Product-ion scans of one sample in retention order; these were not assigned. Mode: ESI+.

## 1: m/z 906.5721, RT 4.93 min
143.0703 [1077]
158.1048 [984]
159.0803 [890]
173.1283 [1054]
211.1410 [913]
213.1621 [1030]
227.1180 [984]
304.1858 [1476]
318.1918 [937]
322.2552 [937]
339.2617 [2155]
414.2972 [10000]
415.2986 [2458]
432.3121 [3748]
433.3094 [1335]
450.3185 [8970]
451.3199 [2856]
767.4243 [1054]
869.5136 [960]
889.4465 [1124]
902.7875 [1077]
904.9552 [1054]

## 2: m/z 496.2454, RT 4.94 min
208.0708 [656]
210.0900 [756]
254.0780 [3242]
269.0926 [2068]
270.0949 [583]
298.1035 [619]
313.1180 [646]
317.1080 [692]
330.1177 [547]
346.1605 [674]
348.1664 [984]
359.1227 [774]
360.1320 [829]
374.1501 [4946]
375.1517 [1731]
392.1644 [2996]
393.1630 [865]
434.2066 [4280]
435.2219 [1266]
436.1843 [4526]
437.1862 [1184]
496.2454 [10000]

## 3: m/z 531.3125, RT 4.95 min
95.0858 [590]
121.1021 [721]
159.1115 [448]
181.1032 [524]
206.1190 [404]
207.1721 [688]
237.1615 [513]
255.1131 [622]
277.1388 [524]
279.1041 [524]
300.8558 [513]
309.2013 [568]
379.2161 [404]
428.2629 [524]
499.3705 [469]
513.3627 [480]
516.2480 [502]
528.3765 [404]
529.2698 [491]
529.3114 [1212]
529.3491 [1343]
531.3133 [10000]

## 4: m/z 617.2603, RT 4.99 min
245.9368 [2520]
246.9201 [2031]
247.9299 [1449]
255.1118 [1826]
267.9409 [1732]
269.9367 [1976]
283.1077 [2197]
287.9477 [2275]
299.1375 [7134]
300.1403 [2551]
301.1194 [2157]
301.1505 [2433]
393.9694 [2944]
413.9746 [1929]
455.9873 [1685]
475.9963 [2346]
477.9948 [1630]
540.0033 [4111]
558.0145 [2732]
614.3464 [1748]
615.3821 [1504]
617.2661 [10000]

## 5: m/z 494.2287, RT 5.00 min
225.1017 [729]
253.0950 [675]
254.0814 [3750]
255.0850 [613]
269.0912 [2369]
298.1047 [681]
299.1142 [613]
313.1182 [886]
328.1450 [577]
346.1563 [610]
372.1334 [3389]
373.1388 [995]
374.1504 [859]
390.1445 [3293]
391.1471 [723]
392.1595 [1469]
432.1921 [5239]
433.1937 [1344]
434.1704 [5371]
435.1733 [1466]
436.1868 [734]
494.2284 [10000]

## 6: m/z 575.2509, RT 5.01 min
81.0665 [1522]
136.9218 [2179]
253.2031 [1181]
305.1332 [1207]
316.1405 [1129]
349.1452 [1549]
392.1602 [3857]
397.2405 [5063]
415.2523 [4724]
416.2575 [1522]
431.1924 [1181]
433.2626 [1759]
438.1558 [2257]
450.1621 [3228]
451.1700 [9238]
452.1715 [3254]
495.2070 [4409]
513.2145 [10000]
514.2280 [1785]
531.2266 [4043]
554.2518 [1732]
575.2502 [4016]

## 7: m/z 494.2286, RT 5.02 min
210.0893 [597]
225.1012 [572]
236.2323 [435]
254.0808 [3806]
269.0919 [2620]
270.0931 [611]
298.1051 [643]
313.1191 [734]
344.1380 [769]
346.1532 [618]
354.1193 [467]
372.1329 [3311]
373.1343 [765]
390.1447 [4480]
391.1481 [1074]
392.1556 [450]
432.1910 [4543]
433.1901 [1843]
434.1694 [5454]
435.1743 [2008]
436.1798 [527]
494.2291 [10000]

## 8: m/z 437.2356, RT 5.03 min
105.0731 [713]
124.0725 [601]
133.1005 [1604]
149.0181 [802]
166.0857 [646]
170.1035 [779]
188.1022 [646]
191.1866 [579]
213.1655 [579]
235.1691 [713]
277.0080 [1247]
338.2496 [713]
339.2450 [623]
355.1293 [824]
391.1477 [1381]
412.8108 [1113]
430.1363 [936]
431.2720 [646]
435.2250 [757]
435.2735 [1292]
435.3452 [913]
437.2338 [10000]

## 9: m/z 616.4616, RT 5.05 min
117.0896 [5156]
175.1317 [4768]
227.9217 [3914]
228.9069 [2598]
243.9443 [4031]
245.9339 [3604]
246.9198 [6279]
269.9391 [3257]
287.9412 [3218]
289.9410 [2947]
299.1365 [2559]
329.9633 [2908]
331.9507 [4961]
334.9301 [2598]
413.9718 [3022]
455.9801 [4573]
477.9807 [2712]
540.0032 [5347]
599.4428 [6821]
613.3381 [7983]
614.3558 [8140]
616.4680 [10000]

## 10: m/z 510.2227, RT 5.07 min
254.0817 [3176]
255.0814 [1484]
261.1192 [959]
269.0892 [4155]
270.0960 [1034]
298.1246 [996]
299.1055 [1090]
308.1309 [1071]
313.1364 [996]
327.0956 [1692]
374.1547 [1710]
375.1527 [1015]
392.1637 [4080]
434.2026 [2632]
435.2098 [1692]
450.1654 [7295]
451.1723 [2312]
454.3355 [2330]
472.3393 [1354]
507.3543 [1654]
508.3567 [1766]
510.2255 [10000]

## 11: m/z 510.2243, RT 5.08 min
118.0837 [619]
196.0583 [636]
225.1005 [1204]
254.0811 [4138]
255.0860 [992]
269.0902 [3232]
270.0911 [594]
312.0862 [1544]
348.1742 [772]
360.1258 [560]
374.1474 [1917]
375.1518 [1357]
392.1602 [5869]
393.1616 [1094]
434.2074 [2045]
435.2097 [594]
448.1494 [831]
450.1672 [5166]
451.1629 [2112]
507.3554 [840]
508.3664 [653]
510.2241 [10000]

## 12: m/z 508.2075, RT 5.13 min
211.0923 [1396]
236.0745 [1108]
254.0770 [4812]
269.0936 [3992]
312.0842 [1198]
313.1245 [1064]
327.0956 [1219]
373.1335 [1486]
374.1633 [1108]
390.1477 [3037]
392.1534 [1420]
417.1277 [1108]
432.1931 [3149]
434.2133 [1309]
447.2380 [1198]
448.1517 [5342]
449.1373 [1641]
449.1586 [1530]
450.1641 [1219]
505.3527 [2107]
506.3337 [1486]
508.2072 [10000]

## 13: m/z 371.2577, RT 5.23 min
133.0996 [799]
143.0809 [695]
145.0993 [1807]
147.1151 [3530]
165.1269 [973]
171.1144 [563]
173.1338 [528]
185.1359 [570]
197.1306 [646]
199.1460 [1057]
211.1483 [1564]
213.1642 [1028]
243.1380 [584]
257.1523 [681]
307.2402 [1508]
325.2504 [7144]
326.2555 [1619]
335.2339 [729]
353.2472 [2544]
354.2511 [751]
355.2601 [591]
371.2592 [10000]

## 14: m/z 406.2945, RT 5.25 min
95.0859 [1351]
133.1032 [1304]
135.1155 [1019]
145.0984 [1256]
149.1304 [2629]
161.1310 [2465]
169.1010 [1090]
180.1767 [1279]
195.1144 [1208]
209.1520 [1304]
267.2018 [1090]
325.2518 [5854]
329.2036 [1138]
335.2264 [1919]
353.2479 [1659]
370.2710 [2820]
371.2548 [9478]
372.2616 [1825]
388.2835 [2133]
389.2682 [10000]
390.2716 [2607]
406.2987 [5664]

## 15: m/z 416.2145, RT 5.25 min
91.0537 [206]
107.0854 [293]
119.0845 [10000]
120.0879 [1042]
129.0555 [235]
135.0796 [1554]

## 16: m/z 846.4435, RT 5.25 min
119.0848 [5005]
120.0881 [338]
129.0547 [201]
135.0794 [1708]
147.0655 [322]
281.1363 [1201]
282.1408 [267]
415.2113 [10000]
416.2148 [2644]
417.2174 [445]
432.2379 [3564]
433.2405 [1066]
437.1936 [1796]
438.2011 [204]

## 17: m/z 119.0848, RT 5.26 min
91.0539 [1524]
119.0844 [10000]

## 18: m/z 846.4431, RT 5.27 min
119.0846 [4243]
120.0876 [463]
135.0796 [1578]
281.1362 [1226]
415.2115 [10000]
416.2142 [2544]
417.2177 [358]
432.2379 [3601]
433.2420 [963]
437.1921 [1437]

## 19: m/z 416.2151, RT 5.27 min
107.0841 [250]
119.0846 [10000]
120.0887 [1026]
135.0794 [1635]
147.0656 [203]
416.2148 [323]

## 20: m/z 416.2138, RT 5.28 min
119.0845 [10000]
120.0875 [1028]
129.0541 [232]
135.0793 [1750]
136.0833 [286]
281.1358 [359]
416.2133 [271]

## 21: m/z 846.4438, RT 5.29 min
119.0847 [7012]
120.0864 [415]
129.0540 [327]
133.0638 [282]
135.0786 [2162]
147.0650 [564]
281.1397 [1517]
282.1363 [338]
295.1100 [297]
415.1611 [345]
415.2100 [10000]
416.2154 [3438]
417.2229 [282]
432.1850 [249]
432.2345 [3267]
433.2452 [1079]
437.1957 [1740]
438.1965 [241]

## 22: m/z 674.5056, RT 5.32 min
96.0902 [931]
117.0874 [4385]
131.0690 [4385]
161.1205 [1014]
175.1310 [2329]
180.1015 [1315]
247.1538 [1205]
289.1551 [1014]
299.1477 [1506]
336.2009 [1425]
343.1302 [1918]
357.1411 [1151]
358.1436 [2192]
395.2112 [1096]
407.2931 [1069]
469.1805 [1041]
498.3173 [986]
521.8900 [1014]
657.4713 [1561]
672.3320 [2109]
672.4689 [1178]
674.5069 [10000]

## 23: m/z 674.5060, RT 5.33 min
117.0900 [4041]
131.0675 [2312]
165.0896 [1090]
175.1320 [2236]
233.1739 [1672]
234.1714 [977]
283.1658 [677]
291.2131 [1184]
299.1338 [1672]
331.0023 [789]
343.1312 [1466]
358.1563 [940]
359.1527 [1222]
438.1596 [714]
472.2614 [1071]
530.8438 [921]
587.1834 [771]
651.6172 [752]
657.4736 [2688]
658.4762 [789]
671.4208 [714]
674.5076 [10000]

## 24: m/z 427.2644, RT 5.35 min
85.0284 [200]
95.0857 [488]
123.1128 [269]
129.0683 [200]
142.0223 [200]
162.1103 [225]
201.1655 [206]
227.8116 [250]
253.0956 [200]
254.2466 [1058]
255.2558 [231]
260.0972 [250]
285.2408 [10000]
286.2415 [1189]
287.2385 [225]
340.1689 [206]
365.2100 [663]
408.2573 [1445]
409.2524 [551]
425.2414 [382]
425.2917 [244]
427.2703 [1076]

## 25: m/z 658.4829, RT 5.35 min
99.0786 [1089]
117.0900 [10000]
118.0893 [720]
119.0965 [1050]
175.1299 [9941]
231.1611 [759]
233.1749 [5527]
253.1446 [720]
291.2169 [3230]
313.2700 [817]
341.1420 [837]
343.1317 [1401]
344.1227 [817]
349.2577 [1674]
407.2983 [1517]
408.2991 [934]
501.2986 [778]
616.6858 [759]
649.7788 [739]
655.2858 [759]
655.3374 [856]
655.3798 [895]

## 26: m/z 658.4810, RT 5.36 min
115.0702 [635]
117.0897 [10000]
118.0910 [1328]
133.0871 [1595]
136.1058 [579]
162.1059 [946]
165.0869 [579]
175.1305 [5581]
233.1723 [1144]
234.1761 [551]
291.2112 [1483]
292.2250 [664]
300.1435 [734]
330.2057 [1144]
336.6589 [565]
371.7395 [593]
425.3174 [649]
444.7023 [565]
570.3905 [579]
599.3146 [692]
655.3538 [593]
658.4854 [1398]

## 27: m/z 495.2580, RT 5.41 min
109.0673 [1285]
109.1005 [1500]
133.0973 [3464]
163.1500 [1678]
175.1467 [3713]
206.1168 [1678]
243.1997 [1821]
253.1922 [1608]
291.2202 [1536]
356.2133 [2285]
375.2201 [2036]
376.2197 [1393]
377.1981 [1750]
415.2266 [1428]
429.1375 [1571]
437.2055 [1608]
441.3358 [3179]
459.3067 [1571]
479.3480 [1500]
491.8007 [1786]
493.2463 [2428]
495.2617 [10000]

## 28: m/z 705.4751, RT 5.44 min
133.0810 [256]
135.1129 [341]
145.0985 [246]
149.1323 [381]
159.1146 [226]
161.1335 [271]
184.0713 [1122]
201.1570 [260]
207.1335 [266]
221.1563 [476]
247.1692 [316]
261.1811 [361]
299.1366 [246]
301.2191 [230]
321.2586 [251]
339.2670 [601]
357.2776 [10000]
358.2829 [2255]
359.2815 [546]
375.2952 [491]
703.3851 [271]
703.5775 [471]

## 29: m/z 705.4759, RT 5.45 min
135.1176 [236]
161.1315 [376]
167.1036 [256]
181.1233 [426]
184.0727 [471]
195.1374 [564]
215.1802 [471]
235.1661 [391]
247.1674 [451]
248.1714 [296]
275.1999 [283]
337.2516 [476]
339.2684 [902]
340.2753 [271]
355.2649 [1120]
356.2701 [316]
357.2771 [10000]
358.2800 [2338]
359.2825 [433]
373.2749 [932]
374.2735 [599]
375.2847 [980]

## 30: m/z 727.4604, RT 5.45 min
179.1319 [274]
301.1589 [466]
337.1074 [548]
337.2407 [351]
357.2715 [555]
358.2821 [753]
359.2861 [548]
373.2694 [287]
399.3114 [274]
413.2648 [3782]
414.2690 [1167]
415.2794 [10000]
416.2832 [2092]
417.2905 [510]
433.2935 [2322]
434.3019 [510]
522.7825 [357]
667.2998 [421]
721.3251 [402]
724.3445 [306]
725.3282 [383]
727.4582 [695]

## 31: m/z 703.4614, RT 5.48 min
119.0840 [381]
133.0815 [357]
147.1174 [457]
159.1166 [453]
161.1321 [434]
171.1168 [553]
184.0730 [839]
199.1463 [434]
225.1622 [615]
227.1430 [424]
247.1675 [500]
261.1864 [491]
267.2076 [510]
337.2536 [4199]
338.2584 [1377]
355.2623 [10000]
356.2637 [2350]
357.2801 [5195]
358.2838 [1324]
373.2734 [9429]
374.2785 [2683]
376.2801 [381]

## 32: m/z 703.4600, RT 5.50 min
113.0608 [701]
135.1139 [541]
147.1118 [591]
175.1106 [651]
184.0761 [1312]
211.1484 [782]
213.1599 [641]
221.1518 [662]
225.1703 [531]
227.1778 [631]
237.1643 [561]
245.1538 [501]
319.2426 [1333]
337.2525 [3447]
355.2617 [6865]
356.2664 [2766]
357.1405 [551]
357.2785 [2686]
358.2767 [641]
373.2723 [10000]
374.2754 [1743]
701.3793 [731]

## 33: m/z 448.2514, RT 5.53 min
93.0694 [910]
119.0820 [1176]
122.0244 [708]
132.0074 [1820]
152.0775 [645]
203.1141 [594]
217.1191 [607]
222.9753 [1011]
258.9922 [695]
260.0023 [607]
311.2570 [999]
402.2483 [594]
419.1756 [1302]
420.1720 [632]
421.1282 [645]
426.1365 [834]
432.3351 [961]
437.1892 [1593]
442.1911 [1163]
444.1429 [885]
446.2948 [834]
448.2513 [10000]

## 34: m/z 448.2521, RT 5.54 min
95.0852 [1238]
109.0981 [1057]
121.1008 [1858]
122.0253 [1821]
131.0135 [765]
132.0097 [1584]
143.0852 [874]
157.0974 [1257]
159.1906 [874]
163.1469 [1257]
174.0714 [984]
238.0934 [747]
365.1495 [1276]
388.2323 [1840]
401.1684 [1184]
403.2560 [783]
415.0336 [692]
419.1820 [1202]
426.1326 [1166]
442.1887 [1748]
444.1530 [1458]
448.2480 [10000]

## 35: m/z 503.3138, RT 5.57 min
109.1008 [1421]
129.9945 [1309]
133.0832 [1755]
159.1152 [1282]
180.0497 [1643]
194.1017 [1671]
201.1637 [1421]
202.0154 [1588]
222.0901 [1254]
226.1249 [1142]
229.1581 [1282]
266.2827 [4263]
267.2856 [1421]
313.2720 [1782]
417.1444 [1282]
419.1738 [1449]
440.1638 [1365]
469.3113 [1254]
485.3119 [1949]
488.2458 [1449]
501.3225 [1393]
503.3169 [10000]

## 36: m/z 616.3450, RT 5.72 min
122.0586 [1488]
152.0719 [2004]
177.1073 [1508]
188.0914 [3533]
212.9140 [2024]
229.9204 [1469]
244.9206 [1865]
245.9335 [2639]
246.9178 [2024]
285.9478 [1409]
313.2762 [7319]
314.2745 [2778]
331.9520 [1370]
475.9869 [2281]
477.9938 [1508]
532.3004 [2421]
540.0029 [1666]
580.3373 [2440]
598.3286 [4285]
613.3463 [4644]
614.3423 [2043]
616.3470 [10000]

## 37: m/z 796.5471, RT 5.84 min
89.0579 [415]
127.1487 [364]
133.0845 [455]
133.1068 [374]
165.0866 [567]
211.0706 [486]
243.1509 [385]
313.1645 [385]
371.1572 [556]
471.2783 [405]
472.2529 [405]
473.3100 [364]
624.2521 [445]
727.2422 [435]
758.1602 [395]
786.9670 [476]
793.4811 [577]
793.5993 [658]
794.0002 [466]
794.4599 [385]
794.5381 [466]
796.5482 [10000]

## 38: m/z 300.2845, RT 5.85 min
83.0518 [300]
85.1006 [228]
86.0605 [417]
95.0838 [443]
106.0883 [228]
107.0838 [202]
119.0844 [202]
133.0902 [248]
240.1702 [222]
252.2679 [2139]
253.2751 [313]
264.2694 [1376]
280.2614 [600]
282.2389 [209]
282.2797 [10000]
283.2812 [2451]
284.2914 [293]
300.2861 [345]

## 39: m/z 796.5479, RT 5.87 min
89.0575 [449]
169.1021 [340]
213.1354 [293]
282.2761 [851]
301.1389 [209]
313.2732 [2658]
314.2743 [366]
361.1417 [230]
393.2580 [293]
436.2615 [235]
436.2919 [219]
454.2923 [4350]
455.2955 [1202]
476.2782 [298]
787.4316 [350]
792.5998 [293]
793.4857 [308]
793.5322 [303]
794.0010 [245]
794.4616 [350]
794.5404 [261]
796.5496 [10000]

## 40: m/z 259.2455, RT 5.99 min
86.0602 [369]
118.9206 [408]
201.0748 [357]
212.2383 [1478]
213.2352 [242]
219.1059 [293]
229.2786 [229]
230.2480 [10000]
231.2483 [3286]
232.2545 [293]
240.2317 [6406]
241.1519 [229]
241.2327 [599]
259.2461 [4789]

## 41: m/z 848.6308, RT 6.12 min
87.0437 [818]
117.0891 [799]
118.1001 [799]
131.0681 [1072]
143.0875 [897]
149.0924 [975]
175.1337 [1208]
195.1172 [975]
233.1834 [1248]
271.1528 [818]
271.1752 [936]
275.1771 [721]
292.2195 [994]
333.1497 [741]
371.2147 [799]
509.3286 [799]
831.5947 [1423]
844.4735 [994]
845.5349 [2437]
845.5984 [916]
846.5246 [1560]
848.6365 [10000]

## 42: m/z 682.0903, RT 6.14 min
87.0413 [2864]
89.0584 [5610]
102.0669 [2441]
127.1453 [2253]
133.0839 [10000]
166.0872 [2888]
177.1108 [8779]
204.0835 [3733]
210.1196 [2888]
221.1391 [2605]
247.2070 [4248]
281.1694 [2324]
291.2326 [3357]
333.2218 [3027]
407.1969 [2019]
451.2242 [2935]
674.4173 [2651]
676.0673 [2676]
679.4472 [3943]
680.0968 [4976]
680.4292 [9697]
682.0836 [7490]

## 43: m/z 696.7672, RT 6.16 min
87.0436 [2129]
89.0576 [7510]
121.0657 [1781]
133.0846 [6362]
166.0899 [2566]
177.1120 [5156]
188.1005 [1506]
221.1369 [1669]
247.2071 [2466]
255.2071 [2067]
291.2322 [3250]
333.2176 [1458]
407.2056 [2888]
451.2348 [2542]
577.3007 [2179]
578.2988 [1470]
637.3243 [3076]
689.1016 [2329]
689.4249 [1843]
694.7786 [7397]
695.1081 [6304]
696.7582 [10000]

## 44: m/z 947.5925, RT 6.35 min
133.0851 [289]
171.1143 [100]
177.1088 [169]
178.1143 [93]
199.0934 [105]
223.1477 [87]
247.2021 [198]
248.2050 [107]
331.1736 [118]
466.3015 [94]
727.4099 [87]
825.4431 [127]
861.4863 [260]
862.4733 [102]
886.4924 [139]
942.6474 [107]
943.5499 [103]
943.6368 [1147]
944.6498 [627]
945.4070 [93]
945.6413 [299]
947.5911 [10000]

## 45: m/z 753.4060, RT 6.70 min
119.0834 [620]
121.0992 [386]
133.0856 [663]
147.1142 [634]
166.0917 [437]
453.3037 [714]
513.3166 [919]
514.3297 [481]
573.3348 [1545]
574.3331 [561]
631.3360 [467]
633.3622 [1342]
634.3599 [773]
639.3071 [335]
691.3909 [350]
693.3896 [1909]
694.3994 [408]
749.4801 [379]
750.4124 [343]
751.4181 [2194]
751.5147 [5063]
753.4048 [10000]

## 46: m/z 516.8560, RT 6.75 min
89.0587 [10000]
102.0683 [3003]
117.0904 [3857]
124.0778 [2286]
131.0660 [1670]
133.0860 [8052]
155.0961 [2485]
177.1116 [7974]
188.1027 [4116]
210.1180 [2406]
232.1294 [2625]
254.1432 [2385]
265.1638 [2047]
315.2804 [1908]
323.2254 [1869]
333.1838 [1670]
417.2344 [4214]
417.7426 [2445]
505.8633 [1490]
508.3405 [8110]
508.8462 [3003]
516.8536 [3718]

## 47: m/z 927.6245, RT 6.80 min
89.0578 [301]
133.0852 [193]
134.0902 [92]
169.0996 [89]
178.1158 [113]
183.2114 [90]
565.3529 [86]
625.3687 [182]
686.3895 [116]
745.4189 [192]
746.4208 [113]
805.4380 [122]
865.4628 [223]
866.4557 [137]
923.4818 [128]
923.6676 [989]
924.4930 [240]
924.6732 [562]
925.3884 [91]
925.4816 [1843]
925.6765 [107]
927.6241 [10000]

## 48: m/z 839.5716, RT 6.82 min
89.0594 [192]
133.0877 [90]
177.1096 [71]
539.3333 [58]
659.3721 [67]
719.3955 [50]
720.4052 [58]
779.4180 [134]
818.6026 [81]
835.6205 [657]
836.4896 [53]
836.6224 [572]
837.4629 [252]
837.6103 [80]
839.5726 [10000]

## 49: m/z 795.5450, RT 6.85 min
89.0592 [109]
133.0854 [93]
791.5971 [614]
792.5970 [382]
793.5938 [86]
795.5460 [10000]

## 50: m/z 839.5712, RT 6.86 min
87.0421 [102]
89.0590 [181]
133.0845 [220]
177.1103 [60]
199.1488 [52]
337.2892 [65]
423.3218 [58]
539.3377 [100]
599.3546 [114]
659.3730 [105]
719.4039 [200]
779.4224 [222]
780.4204 [70]
781.4332 [91]
835.4855 [59]
835.6251 [322]
836.6233 [178]
837.4682 [403]
837.5430 [87]
837.6171 [56]
839.5730 [10000]

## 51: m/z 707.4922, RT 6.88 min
184.0721 [105]
703.5410 [97]
704.5411 [242]
705.5453 [82]
707.4925 [10000]

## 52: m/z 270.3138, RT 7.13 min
95.0836 [764]
118.0513 [443]
124.1171 [468]
203.1411 [887]
209.2299 [1059]
210.1094 [837]
228.2338 [1158]
229.0772 [468]
251.1677 [566]
253.1915 [542]
258.9678 [1182]
270.3166 [10000]

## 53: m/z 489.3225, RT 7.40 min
85.1027 [249]
89.0592 [902]
131.0690 [165]
133.0860 [619]
155.0987 [246]
166.0891 [370]
177.1132 [576]
210.1149 [451]
217.1030 [175]
232.1299 [552]
254.1423 [276]
276.1504 [293]
276.8949 [155]
294.9038 [215]
320.1863 [178]
373.2132 [1010]
421.2377 [168]
478.3318 [444]
478.8363 [286]
486.8508 [407]
487.3260 [771]
489.3218 [10000]

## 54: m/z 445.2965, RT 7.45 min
85.1056 [416]
89.0601 [754]
93.0671 [303]
102.0696 [295]
133.0847 [1041]
135.1136 [451]
144.0752 [321]
149.1405 [321]
163.0724 [295]
165.0878 [338]
166.0934 [286]
178.1603 [390]
197.1444 [347]
199.1248 [381]
231.2080 [303]
254.1358 [303]
327.2044 [399]
329.1877 [434]
427.3574 [520]
429.3268 [607]
443.3250 [781]
445.2969 [10000]

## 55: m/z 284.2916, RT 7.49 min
85.0978 [480]
88.0766 [819]
101.0576 [734]
133.1017 [904]
145.8593 [961]
227.1787 [593]
247.2447 [593]
248.2505 [763]
284.2922 [10000]

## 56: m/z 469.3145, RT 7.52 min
85.1035 [590]
95.0851 [590]
131.1030 [573]
133.0676 [1038]
151.1445 [447]
177.1582 [483]
179.1771 [429]
205.0974 [411]
217.9512 [769]
221.1397 [644]
227.1252 [644]
247.2457 [411]
280.2315 [859]
299.2601 [555]
321.1649 [501]
322.1569 [411]
435.9039 [483]
449.3466 [519]
449.3918 [1664]
450.3536 [608]
467.4234 [608]
469.3157 [10000]

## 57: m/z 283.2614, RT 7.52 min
97.0597 [9432]
106.0692 [5999]
107.0867 [7145]
109.1002 [10000]
111.1084 [9143]
130.1241 [5715]
157.1185 [4572]
177.0986 [6572]
200.8678 [5145]
213.8902 [4572]

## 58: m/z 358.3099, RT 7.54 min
81.0683 [421]
91.0550 [619]
107.0856 [792]
121.0988 [594]
147.0853 [520]
166.1259 [767]
235.2437 [594]
237.2505 [396]
243.9011 [569]
256.2584 [594]
272.8806 [941]
275.1991 [619]
292.2788 [594]
340.2993 [520]
356.3278 [421]
356.3576 [594]
358.3109 [10000]

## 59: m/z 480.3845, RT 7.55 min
103.0366 [4111]
103.0736 [2336]
133.0849 [6820]
145.1003 [2617]
147.1174 [3177]
162.9000 [2896]
206.1112 [4111]
206.1982 [2336]
207.1225 [5701]
211.0981 [2896]
235.1117 [4672]
244.1323 [2523]
283.1660 [2336]
291.2715 [2336]
315.2329 [2990]
331.1924 [2429]
343.3361 [3177]
360.7731 [3456]
463.3640 [10000]
464.3668 [3084]
477.3921 [2336]
477.4375 [2990]

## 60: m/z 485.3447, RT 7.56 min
86.0909 [62]
89.0638 [62]
93.0692 [57]
117.0919 [89]
131.0865 [59]
133.0690 [67]
178.1149 [96]
194.1153 [123]
205.1037 [64]
206.1136 [79]
208.1272 [74]
217.1918 [57]
284.8636 [94]
293.1794 [81]
427.3321 [170]
479.2768 [62]
482.2684 [99]
482.3979 [1498]
483.2683 [210]
483.3300 [106]
483.4040 [617]
485.3451 [10000]

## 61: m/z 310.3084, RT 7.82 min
95.0872 [523]
97.1000 [610]
109.0974 [566]
123.1188 [501]
125.0963 [719]
125.1163 [697]
141.1278 [784]
161.1329 [915]
170.1410 [697]
199.2094 [545]
210.8784 [937]
212.2032 [523]
213.1133 [545]
226.2164 [588]
240.2287 [676]
255.2541 [523]
275.2722 [1002]
276.2706 [523]
293.1440 [588]
294.9454 [632]
308.2779 [676]
310.3114 [10000]

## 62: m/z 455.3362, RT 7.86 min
91.0514 [483]
93.0677 [539]
127.0133 [334]
139.1091 [576]
173.1323 [465]
184.0964 [446]
210.1115 [390]
230.2037 [502]
298.0633 [428]
311.2924 [409]
313.2817 [855]
317.3282 [409]
329.1496 [558]
388.1735 [446]
395.3147 [520]
397.3257 [316]
414.2715 [613]
417.3897 [595]
452.4811 [334]
452.5092 [465]
453.3355 [576]
455.3327 [10000]

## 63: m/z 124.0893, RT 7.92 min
81.0689 [197]
83.0612 [235]
124.0862 [10000]

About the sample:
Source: Homo sapiens
MS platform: maXis impact HD
Preparation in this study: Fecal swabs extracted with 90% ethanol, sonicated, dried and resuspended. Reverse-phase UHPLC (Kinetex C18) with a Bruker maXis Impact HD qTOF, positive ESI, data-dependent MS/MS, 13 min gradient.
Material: stool (fecal swab)
Method: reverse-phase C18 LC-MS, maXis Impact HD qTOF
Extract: 90% ethanol-water
Title: American Gut Phase 1 - Metabolomics
Tags: human, stool, fecal, metabolome
Repository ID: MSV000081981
